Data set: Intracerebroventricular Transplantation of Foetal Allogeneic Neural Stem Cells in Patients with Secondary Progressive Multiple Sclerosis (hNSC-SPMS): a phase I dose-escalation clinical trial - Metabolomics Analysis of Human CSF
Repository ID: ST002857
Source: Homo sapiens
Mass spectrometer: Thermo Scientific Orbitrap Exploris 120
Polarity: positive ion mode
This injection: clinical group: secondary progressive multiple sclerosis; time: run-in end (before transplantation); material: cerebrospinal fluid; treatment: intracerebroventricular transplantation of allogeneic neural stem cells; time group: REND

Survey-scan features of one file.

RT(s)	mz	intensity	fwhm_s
230	115.5163	3.8e5	3
230	178.9907	3.6e5	6
230	356.2936	2.5e5	5
230	121.9580	2.3e5	5
230	107.0199	6.3e5	3
230	379.7522	5.7e5	4
230	188.0004	5.5e5	6
230	401.7616	4.2e5	4
230	149.9880	4.0e5	4
230	405.7589	2.8e5	1
230	83.0605	2.3e5	11
230	78.9991	1.8e5	2
230	119.0294	6.7e5	2
230	406.2742	3.6e5	4
230	556.1729	2.9e5	26
230	429.0888	2.1e5	9
230	506.3610	1.6e5	2
230	126.9721	7.2e5	8
230	116.5243	6.8e5	4
230	133.9748	1.4e5	2
230	734.5706	1.1e5	1
231	535.1706	1.7e5	3
231	119.5138	1.5e5	1
231	123.0405	1.5e5	3
231	397.3328	1.4e5	2
231	520.1391	5.1e5	18
231	251.9347	2.7e5	4
231	105.0164	1.8e5	2
231	114.0735	1.7e5	5
231	109.5156	1.3e5	2
231	114.0663	1.0e5	2
231	84.0809	1.8e5	7
231	131.0226	1.5e5	2
231	300.5550	1.5e5	2
231	344.2891	3.9e5	5
231	249.9390	3.0e5	12
232	80.0496	1.8e5	7
232	96.9609	1.7e5	3
232	407.8199	1.5e5	6
232	279.2319	1.2e5	3
233	173.0301	5.3e5	11
233	594.1585	2.9e5	7
233	143.9590	2.8e5	4
233	829.5720	2.2e5	1
233	954.0509	3.1e5	1
233	890.3793	2.6e5	2
233	287.9802	1.6e5	7
233	487.1102	1.4e5	3
233	631.1931	1.4e5	3
233	112.5195	5.1e5	2
233	111.0233	3.7e5	2
233	737.5088	3.2e5	2
233	829.4460	1.6e5	3
233	119.5171	1.4e5	2
233	295.2269	1.1e5	2
234	119.0295	4.5e5	5
234	318.8867	2.8e5	4
234	891.6458	4.2e5	4
234	959.4935	2.8e5	2
234	891.4466	2.5e5	3
234	664.0593	2.1e5	4
234	891.5794	5.2e5	2
234	174.9534	3.4e5	4
234	829.6972	3.1e5	3
234	835.9185	3.0e5	4
234	737.7323	2.9e5	2
234	835.8571	2.1e5	2
234	767.2028	1.9e5	2
234	835.7936	3.5e5	3
234	835.9805	2.6e5	2
234	98.0161	2.1e5	1
234	890.6477	2.0e5	2
235	115.9642	5.9e5	3
235	737.6203	3.9e5	3
235	829.8221	2.6e5	4
235	955.2645	2.2e5	2
235	271.9166	1.1e5	3
235	150.0142	3.6e5	14
235	249.5929	1.9e5	12
235	112.5197	4.5e5	3
235	193.9891	1.5e5	8
235	105.0164	1.5e5	8
235	954.9766	2.8e5	2
235	184.4855	1.5e5	6
236	890.7784	2.0e5	2
236	891.9142	1.9e5	2
236	834.7951	1.7e5	3
236	891.3132	2.8e5	4
236	890.4461	2.5e5	4
236	702.2139	2.3e5	9
236	835.8571	2.0e5	3
236	140.9958	1.6e5	5
236	110.5416	1.4e5	7
236	128.9509	1.1e5	2
237	247.9434	1.5e5	5
237	487.1100	1.2e5	5
237	131.9299	1.0e5	8
237	955.2636	1.8e5	5
237	955.1215	2.8e5	3
237	955.3346	2.4e5	1
